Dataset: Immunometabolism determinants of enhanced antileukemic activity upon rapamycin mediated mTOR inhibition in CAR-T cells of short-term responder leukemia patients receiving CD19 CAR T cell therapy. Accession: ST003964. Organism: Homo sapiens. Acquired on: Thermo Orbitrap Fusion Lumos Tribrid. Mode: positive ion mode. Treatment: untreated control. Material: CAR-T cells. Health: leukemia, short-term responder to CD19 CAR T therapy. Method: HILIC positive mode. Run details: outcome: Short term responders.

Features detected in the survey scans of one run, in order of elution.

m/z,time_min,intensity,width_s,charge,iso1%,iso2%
83.2244,9.89,3.9e5,5,-,-,-
710.7868,9.89,3.6e5,4,-,-,-
410.8788,9.89,2.5e5,7,-,-,-
278.9522,9.89,1.8e5,12,-,-,-
83.7225,9.89,1.7e5,6,-,-,-
77.9264,9.89,1.5e5,8,-,-,-
612.8092,9.90,1.2e6,4,-,-,-
290.8839,9.90,7.5e5,9,-,-,-
826.7758,9.90,4.3e5,3,-,-,-
408.8247,9.90,4.0e5,9,-,-,-
124.9226,9.90,3.1e5,6,-,-,-
322.8750,9.90,2.7e5,4,-,-,-
362.9044,9.90,2.5e5,6,-,-,-
317.9238,9.90,2.3e5,8,-,-,-
666.7605,9.90,2.1e5,6,-,-,-
83.7237,9.90,1.5e5,7,-,-,-
601.9210,9.90,1.5e5,3,-,-,-
79.9897,9.91,1.5e6,7,-,-,-
136.9340,9.91,1.3e6,6,-,-,-
512.8739,9.91,7.5e5,7,-,-,-
610.8508,9.91,4.2e5,6,-,-,-
312.9023,9.91,4.1e5,10,-,-,-
501.9449,9.91,4.1e5,6,-,-,-
599.9223,9.91,3.6e5,2,-,-,-
277.1047,9.91,2.4e5,15,-,-,-
490.8829,9.91,1.8e5,9,-,-,-
102.1277,9.92,8.6e5,6,-,-,-
305.9909,9.92,8.3e5,5,-,-,-
514.8717,9.92,2.6e5,7,-,-,-
405.9659,9.92,2.5e5,3,-,-,-
684.7867,9.92,2.3e5,7,-,-,-
136.9471,9.93,1.3e6,7,-,-,-
118.1226,9.93,9.1e5,5,-,-,-
403.9678,9.93,7.0e5,6,-,-,-
372.8293,9.93,6.9e5,9,-,-,-
94.9296,9.93,6.5e5,9,-,-,-
136.9490,9.93,5.8e5,7,-,-,-
292.8819,9.93,2.2e5,7,-,-,-
375.0983,9.93,2.1e5,2,-,-,-
374.8271,9.93,2.0e5,3,-,-,-
244.9998,9.93,1.9e5,2,-,-,-
192.9065,9.93,1.5e5,4,-,-,-
392.9065,9.94,8.3e5,9,-,-,-
178.8735,9.94,5.1e5,12,-,-,-
298.9865,9.94,4.2e5,6,-,-,-
220.9415,9.94,3.7e5,9,-,-,-
237.8916,9.94,3.3e5,10,-,-,-
314.8984,9.94,2.3e5,9,-,-,-
132.1019,9.95,1.4e6,5,-,-,-
118.0862,9.95,1.2e6,2,-,-,-
294.9296,9.95,7.5e5,13,-,-,-
261.0306,9.95,6.9e5,6,-,-,-
232.8110,9.95,3.7e5,16,-,-,-
371.1012,9.95,1.8e5,28,-,-,-
365.9204,9.95,1.4e5,6,-,-,-
120.9662,9.95,1.3e5,6,-,-,-
96.9277,9.95,1.3e5,7,-,-,-
125.1073,9.96,3.8e5,3,-,-,-
196.9524,9.96,2.8e5,14,-,-,-
189.0524,9.96,2.8e5,11,-,-,-
164.1281,9.96,1.9e5,5,-,-,-
330.7880,9.96,1.5e5,3,-,-,-
223.0749,9.97,7.8e5,6,-,-,-
386.8170,9.97,1.3e5,3,-,-,-
132.1019,9.98,1.3e6,3,-,-,-
233.0788,9.98,6.3e5,6,-,-,-
100.0869,9.98,3.5e5,3,-,-,-
162.0087,9.99,2.5e5,27,-,-,-
120.9821,9.99,1.7e5,28,-,-,-
145.1084,9.99,1.4e5,6,-,-,-
292.8760,9.99,1.3e5,6,-,-,-
119.0896,10.00,1.8e5,15,-,-,-
89.0345,10.01,2.2e5,4,-,-,-
102.1277,10.02,1.0e6,6,-,-,-
139.9147,10.02,3.2e5,24,-,-,-
100.0869,10.03,4.9e5,10,-,-,-
176.1394,10.03,2.3e5,11,-,-,-
265.1773,10.03,2.2e5,27,1,15,-
194.8549,10.04,3.9e5,15,-,-,-
721.5059,10.04,1.4e5,24,-,-,-
160.9014,10.06,2.3e5,12,-,-,-
119.1260,10.06,1.7e5,26,-,-,-
160.1081,10.08,5.2e5,9,1,8,-
89.0345,10.08,2.9e5,6,-,-,-
88.0757,10.09,3.0e5,8,-,-,-
152.0473,10.09,1.5e5,25,-,-,-
102.1277,10.10,1.0e6,5,1,8,-
125.1073,10.11,6.7e5,9,-,-,-
124.0869,10.11,6.1e5,13,1,10,-
139.1230,10.11,2.1e5,12,-,-,-
138.0913,10.11,1.6e5,20,-,-,-
237.0905,10.11,1.6e5,19,-,-,-
130.1590,10.13,4.5e5,14,-,-,-
179.0486,10.13,3.2e5,6,-,-,-
217.0044,10.13,1.2e5,6,-,-,-
95.0604,10.14,2.9e5,26,-,-,-
83.0604,10.15,1.4e6,19,-,-,-
158.1288,10.15,4.0e5,6,-,-,-
122.0964,10.15,2.3e5,11,-,-,-
133.0971,10.15,1.6e5,4,-,-,-
101.0709,10.15,1.2e5,27,-,-,-
88.0757,10.16,3.5e5,8,-,-,-
122.0811,10.16,4.3e5,7,-,-,-
363.1696,10.17,3.0e5,8,1,16,-
266.0806,10.17,1.4e5,11,-,-,-
150.0584,10.18,4.2e5,7,-,-,-
102.1277,10.19,1.0e6,15,-,-,-
328.9971,10.19,8.7e5,12,1,10,18
125.1073,10.19,7.1e5,7,1,10,-
130.1590,10.19,4.8e5,4,-,-,-
133.0972,10.19,2.3e5,5,-,-,-
116.0706,10.19,2.0e5,12,-,-,-
225.0905,10.19,1.7e5,9,-,-,-
220.0752,10.19,1.2e5,5,-,-,-
386.9556,10.20,1.3e5,11,-,-,-
81.0447,10.21,5.3e5,3,-,-,-
262.0857,10.21,1.8e5,21,-,-,-
122.0812,10.22,5.5e5,4,-,-,-
95.0604,10.23,2.9e5,11,-,-,-
332.0588,10.24,2.2e5,12,-,-,-
91.0502,10.24,2.0e5,17,-,-,-
275.0673,10.25,9.9e5,12,1,10,7
313.0233,10.25,9.3e5,14,1,10,9
147.0764,10.25,3.2e5,20,-,-,-
130.0975,10.25,1.2e5,12,-,-,-
202.2165,10.26,2.3e5,28,1,16,-
311.1386,10.26,1.4e5,8,-,-,-
229.0038,10.26,1.1e5,23,-,-,-
408.1798,10.27,1.2e5,19,-,-,-
251.0698,10.28,2.1e5,12,-,-,-
128.0818,10.28,2.0e5,16,-,-,-
375.0983,10.28,1.7e5,18,-,-,-
239.1491,10.28,1.4e5,24,-,-,-
151.0965,10.29,4.1e5,32,-,-,-
100.1121,10.30,1.8e5,28,-,-,-
663.4533,10.30,1.4e5,27,-,-,-
162.0760,10.30,1.3e5,8,-,-,-
125.1073,10.31,7.2e5,3,-,-,-
252.0198,10.31,5.8e5,20,-,-,-
130.1590,10.31,4.9e5,7,-,-,-
210.9931,10.31,2.5e5,19,-,-,-
175.0013,10.31,2.1e5,21,-,-,-
293.1280,10.31,1.9e5,7,-,-,-
446.1355,10.31,1.5e5,15,-,-,-
158.1539,10.31,1.4e5,25,-,-,-
288.2536,10.31,1.4e5,24,-,-,-
83.0603,10.32,1.4e6,5,-,-,-
195.1227,10.32,6.4e5,27,-,-,-
124.0869,10.32,6.2e5,4,-,-,-
81.0447,10.32,5.1e5,11,-,-,-
165.0509,10.32,4.9e5,24,1,11,20
139.9879,10.32,3.3e5,25,-,-,-
194.1176,10.32,1.9e5,20,-,-,-
200.9966,10.33,7.6e5,26,-,-,-
158.0125,10.33,4.7e5,24,-,-,-
88.0757,10.33,2.3e5,6,-,-,-
139.1230,10.33,2.0e5,15,-,-,-
85.0284,10.33,1.8e5,5,-,-,-
89.0709,10.33,1.4e5,16,-,-,-
122.0811,10.34,8.0e5,9,1,5,-
199.9990,10.34,1.4e5,18,-,-,-
83.0603,10.35,1.3e6,5,-,-,-
122.0964,10.35,2.4e5,10,1,13,-
97.0760,10.35,2.3e5,27,-,-,-
103.9554,10.35,1.9e5,5,-,-,-
141.9834,10.35,1.3e5,25,-,-,-
202.9942,10.35,1.2e5,26,-,-,-
125.1073,10.36,7.4e5,4,-,-,-
279.0387,10.36,4.7e5,6,-,-,-
314.0573,10.36,3.5e5,4,1,17,11
219.0266,10.36,3.5e5,3,-,-,-
157.9746,10.36,2.9e5,25,-,-,-
104.0706,10.36,2.1e5,5,-,-,-
213.0903,10.36,1.5e5,8,-,-,-
200.0046,10.36,1.4e5,24,-,-,-
97.9913,10.36,1.4e5,12,-,-,-
157.1084,10.36,1.3e5,26,-,-,-
200.0230,10.37,7.0e5,24,1,9,-
203.0526,10.37,6.5e5,3,-,-,-
96.9218,10.37,1.8e5,23,-,-,-
138.0913,10.37,1.6e5,6,-,-,-
168.1230,10.37,1.2e5,27,-,-,-
297.0493,10.38,6.1e5,11,-,-,-
225.2075,10.38,5.5e5,11,-,-,-
114.0662,10.38,2.5e5,5,-,-,-
162.9070,10.38,2.0e5,3,-,-,-
298.0833,10.39,8.3e5,4,-,-,-
180.9785,10.39,5.8e5,3,-,-,-
107.9668,10.39,2.2e5,2,-,-,-
144.9275,10.39,1.7e5,2,-,-,-
82.9449,10.39,1.2e5,2,-,-,-
262.9816,10.40,1.0e6,3,-,-,-
133.9825,10.40,5.2e5,3,-,-,-
217.1047,10.40,5.0e5,4,-,-,-
186.0744,10.40,4.0e5,2,-,-,-
187.1441,10.40,3.5e5,7,-,-,-
120.9663,10.40,2.0e5,2,-,-,-
128.9535,10.41,1.4e6,4,-,-,-
202.9693,10.41,1.3e6,3,-,-,-
344.9845,10.41,1.2e6,2,-,-,-
326.0563,10.41,1.1e6,2,-,-,-
226.9881,10.41,1.1e6,3,-,-,-
162.0502,10.41,9.6e5,2,-,-,-
456.9657,10.41,7.5e5,2,-,-,-
297.9887,10.41,6.4e5,2,-,-,-
173.0784,10.41,4.4e5,2,-,-,-
366.9753,10.42,1.4e6,3,-,-,-
169.0941,10.42,1.2e6,3,-,-,-
374.9625,10.42,1.1e6,4,-,-,-
333.1003,10.42,1.0e6,2,-,-,-
448.9787,10.42,9.7e5,3,-,-,-
225.0346,10.42,5.8e5,3,-,-,-
721.0016,10.43,1.1e6,2,-,-,-
408.9603,10.43,7.9e5,5,-,-,-
538.9687,10.43,6.5e5,3,-,-,-
104.9875,10.44,1.5e6,6,-,-,-
108.2504,10.45,1.0e6,9,-,-,-
326.9566,10.45,7.5e5,3,-,-,-
90.9766,10.46,6.1e5,3,-,-,-
518.0153,10.47,1.4e6,7,-,-,-
283.0142,10.47,1.2e6,9,-,-,-
324.0409,10.48,1.2e6,6,-,-,-
803.0198,10.49,1.4e6,4,-,-,-
87.7497,10.49,1.3e6,7,-,-,-
128.7513,10.49,1.0e6,7,-,-,-
75.4470,10.49,9.8e5,6,-,-,-
264.3197,10.49,8.8e5,7,-,-,-
160.0346,10.50,1.3e6,6,-,-,-
747.0007,10.50,1.1e6,7,-,-,-
87.7513,10.50,1.0e6,8,-,-,-
84.5574,10.50,7.4e5,7,-,-,-
128.7537,10.50,7.1e5,7,-,-,-
884.5211,10.52,1.1e6,4,-,-,-
108.2525,10.52,9.3e5,9,-,-,-
664.9978,10.53,1.3e6,8,-,-,-
75.4458,10.53,1.2e6,7,-,-,-
273.8030,10.53,8.6e5,4,-,-,-
106.9965,10.54,1.4e6,9,-,-,-
269.0350,10.54,9.3e5,5,-,-,-
116.0706,10.54,8.3e5,5,-,-,-
584.9838,10.54,6.3e5,5,-,-,-
826.0098,10.57,9.1e5,3,-,-,-
253.9847,10.57,7.5e5,3,-,-,-
143.0486,10.57,5.0e5,3,-,-,-
562.9914,10.57,1.1e6,2,-,-,-
644.9943,10.57,6.9e5,2,-,-,-
621.9890,10.57,4.1e5,3,-,-,-
721.0017,10.58,1.1e6,7,-,-,-
80.1310,10.58,6.1e5,14,-,-,-
149.9997,10.58,5.7e5,2,-,-,-
268.0966,10.58,5.4e5,4,-,-,-
557.9986,10.59,4.6e5,6,-,-,-
284.9930,10.59,2.3e5,5,-,-,-
105.0004,10.59,1.6e5,8,-,-,-
567.9892,10.60,2.8e5,5,-,-,-
102.1277,10.61,7.5e5,11,-,-,-
173.0785,10.61,6.2e5,22,-,-,-
538.9688,10.61,5.3e5,6,-,-,-
140.1046,10.61,2.7e5,19,-,-,-
140.0682,10.61,2.3e5,5,-,-,-
133.9824,10.62,1.3e6,4,-,-,-
292.9600,10.62,1.3e6,8,-,-,-
448.9784,10.62,7.5e5,6,-,-,-
456.9658,10.62,5.3e5,7,-,-,-
252.1035,10.62,4.6e5,6,-,-,-
526.9884,10.62,4.6e5,6,-,-,-
543.9988,10.62,3.1e5,5,-,-,-
187.0109,10.62,2.7e5,5,-,-,-
178.2889,10.62,2.6e5,6,-,-,-
80.9479,10.62,2.3e5,6,-,-,-
335.1096,10.62,1.9e5,5,-,-,-
228.0213,10.62,1.7e5,6,-,-,-
430.1618,10.62,1.6e5,2,-,-,-
366.9753,10.63,9.7e5,7,-,-,-
74.0964,10.63,7.5e5,9,-,-,-
461.9950,10.63,6.2e5,6,-,-,-
490.9628,10.63,3.9e5,7,-,-,-
379.9916,10.63,3.7e5,6,-,-,-
326.9568,10.63,2.8e5,6,-,-,-
274.0274,10.63,2.6e5,4,-,-,-
356.0304,10.63,2.6e5,3,-,-,-
269.9952,10.63,2.4e5,3,-,-,-
230.0013,10.63,1.7e5,4,-,-,-
179.0906,10.63,1.3e5,6,-,-,-
83.0603,10.64,1.2e6,7,-,-,-
374.9627,10.64,9.0e5,8,-,-,-
426.9878,10.64,5.5e5,6,-,-,-
192.0243,10.64,4.5e5,3,-,-,-
508.9904,10.64,3.7e5,5,-,-,-
310.2356,10.64,3.4e5,6,-,-,-
312.0046,10.64,2.5e5,4,-,-,-
329.0065,10.64,2.4e5,3,-,-,-
362.9571,10.64,2.3e5,6,-,-,-
255.9862,10.64,1.4e5,3,-,-,-
344.9846,10.65,9.8e5,6,-,-,-
128.9535,10.65,9.4e5,8,-,-,-
226.9880,10.65,5.9e5,8,-,-,-
81.0447,10.65,5.0e5,7,-,-,-
246.9510,10.65,3.0e5,6,-,-,-
228.9836,10.65,2.9e5,3,-,-,-
280.9545,10.65,2.5e5,7,-,-,-
121.9662,10.65,1.9e5,16,-,-,-
520.0360,10.65,1.6e5,2,-,-,-
202.9693,10.66,8.7e5,7,-,-,-
162.0138,10.66,2.9e5,5,-,-,-
271.9729,10.66,2.8e5,5,-,-,-
147.9983,10.66,2.5e5,6,-,-,-
164.9301,10.66,2.1e5,4,-,-,-
353.9759,10.66,1.9e5,4,-,-,-
329.1569,10.66,1.6e5,5,-,-,-
286.9706,10.66,1.6e5,3,-,-,-
107.9668,10.66,1.3e5,4,-,-,-
261.1310,10.67,2.4e5,19,-,-,-
250.1778,10.67,2.2e5,6,-,-,-
216.0996,10.67,2.2e5,5,-,-,-
118.1226,10.68,1.3e6,5,-,-,-
420.0231,10.68,1.2e6,3,1,12,-
502.0254,10.68,6.6e5,2,-,-,-
584.0289,10.68,4.1e5,2,-,-,-
277.9987,10.68,1.7e5,3,-,-,-
376.9719,10.68,1.3e5,2,-,-,-
83.0604,10.69,1.2e6,3,-,-,-
437.0231,10.69,1.0e6,3,1,11,-
519.0256,10.69,5.9e5,2,1,35,-
422.0323,10.69,5.3e5,5,-,-,-
504.0354,10.69,3.3e5,2,-,-,-
601.0291,10.69,3.2e5,2,-,-,-
195.9956,10.69,2.1e5,3,-,-,-
603.0391,10.69,1.6e5,3,-,-,-
340.0292,10.70,1.5e6,5,1,10,-
249.0260,10.70,1.3e6,6,-,-,-
278.0161,10.70,2.0e5,5,-,-,-
184.9800,10.70,2.0e5,6,-,-,-
152.0474,10.70,1.8e5,5,-,-,-
266.9830,10.70,1.2e5,6,-,-,-
194.1176,10.71,1.4e6,15,-,-,-
325.0384,10.71,7.1e5,3,1,12,-
106.0862,10.71,6.1e5,17,-,-,-
506.0446,10.71,5.3e5,5,1,14,-
665.0691,10.71,5.1e5,5,1,20,-
332.0323,10.71,4.6e5,5,-,-,-
310.0505,10.71,3.4e5,4,-,-,-
307.0317,10.71,2.6e5,4,-,-,-
491.0535,10.71,2.5e5,3,-,-,-
336.0016,10.71,2.4e5,5,-,-,-
628.0966,10.71,2.1e5,3,-,-,-
484.0629,10.71,2.1e5,5,-,-,-
370.9945,10.71,2.0e5,6,-,-,-
303.0565,10.71,1.7e5,3,-,-,-
621.1054,10.71,1.6e5,3,-,-,-
469.0715,10.71,1.3e5,3,-,-,-
165.0104,10.71,1.3e5,3,-,-,-
226.2108,10.71,1.2e5,11,-,-,-
495.0284,10.71,1.2e5,3,-,-,-
477.0719,10.72,9.8e5,5,1,17,-
166.0167,10.72,6.0e5,5,-,-,-
687.0508,10.72,5.4e5,4,1,17,-
162.9978,10.72,4.7e5,5,-,-,-
329.0135,10.72,3.0e5,4,-,-,-
182.9970,10.72,2.5e5,5,-,-,-
122.0812,10.72,1.9e5,5,-,-,-
204.9788,10.72,1.9e5,5,-,-,-
672.0598,10.72,1.9e5,3,-,-,-
314.0199,10.72,1.9e5,4,-,-,-
462.0813,10.72,1.4e5,3,-,-,-
327.0307,10.72,1.2e5,3,-,-,-
286.9819,10.73,1.9e5,6,-,-,-
498.0476,10.73,1.7e5,4,-,-,-
173.1285,10.73,1.3e5,5,-,-,-
831.0838,10.73,1.2e5,3,-,-,-
146.9804,10.74,1.3e6,3,-,-,-
349.0125,10.74,1.8e5,5,-,-,-
273.9825,10.74,1.6e5,7,-,-,-
252.0006,10.74,1.2e5,5,-,-,-
83.0604,10.75,1.2e6,5,-,-,-
299.9982,10.75,1.7e5,6,-,-,-
305.1571,10.75,1.2e5,9,-,-,-
74.0964,10.76,9.1e5,5,-,-,-
92.0369,10.76,2.2e5,16,-,-,-
246.9635,10.76,2.2e5,8,-,-,-
228.9974,10.76,1.9e5,7,-,-,-
412.9795,10.76,1.7e5,6,-,-,-
153.0635,10.76,1.5e5,16,-,-,-
451.0648,10.76,1.4e5,3,-,-,-
328.9667,10.76,1.3e5,10,-,-,-
346.9938,10.76,1.2e5,6,-,-,-
241.0854,10.77,1.2e6,5,1,7,-
179.0354,10.78,1.3e6,8,-,-,-
597.0107,10.78,7.0e5,5,1,14,-
263.0674,10.78,4.9e5,4,-,-,-
285.0493,10.78,4.4e5,4,-,-,-
104.9881,10.78,2.7e5,7,-,-,-
162.0087,10.78,1.9e5,8,-,-,-
269.0206,10.78,1.6e5,4,-,-,-
367.0523,10.78,1.6e5,4,-,-,-
311.0006,10.78,1.3e5,5,-,-,-
418.9889,10.78,1.2e5,5,-,-,-
262.9817,10.79,8.0e5,7,1,12,-
181.0335,10.79,6.2e5,8,-,-,-
508.9904,10.79,1.8e5,5,-,-,-
